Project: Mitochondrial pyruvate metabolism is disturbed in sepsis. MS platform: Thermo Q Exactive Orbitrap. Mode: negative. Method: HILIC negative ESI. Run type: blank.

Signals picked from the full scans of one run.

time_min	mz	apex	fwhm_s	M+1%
26.30	326.232	8.1e6	20	20
26.30	383.253	5.0e6	19	20
26.30	199.189	3.2e6	12	-
26.30	294.178	2.0e6	12	-
26.30	279.207	1.4e6	24	-
26.30	324.179	4.3e5	7	-
26.31	323.232	2.8e6	22	-
26.31	351.227	5.2e5	113	-
26.31	384.201	4.0e5	20	-
26.32	416.021	1.5e6	15	-
26.33	315.191	6.6e5	24	-
26.33	169.051	3.4e5	12	-
26.34	251.176	4.4e5	20	-
26.35	250.144	1.2e6	34	-
26.35	239.165	5.6e5	26	-
26.35	309.169	3.7e5	14	-
26.38	183.186	1.6e6	13	-
26.38	237.132	5.9e5	22	-
26.39	309.253	3.4e5	14	-
26.41	298.220	3.2e5	18	-
26.42	296.222	5.7e5	21	-
26.43	227.176	1.5e6	15	-
26.43	181.171	3.3e5	9	-
26.44	236.129	4.1e6	22	-
26.44	239.128	3.7e6	10	-
26.44	250.180	1.1e6	44	-
26.44	254.212	5.7e5	19	-
26.44	325.248	4.6e5	68	-
26.44	317.199	3.7e5	4	-
26.45	381.238	6.4e5	55	-
26.45	341.206	3.3e5	34	-
26.45	435.285	3.3e5	10	-
26.46	306.170	2.0e6	17	-
26.46	449.265	3.6e5	24	-
26.46	284.241	3.6e5	19	-
26.46	309.181	3.5e5	12	-
26.46	195.066	3.3e5	8	-
26.47	363.227	9.1e5	36	-
26.47	403.236	4.1e5	11	-
26.47	167.108	3.2e5	16	-
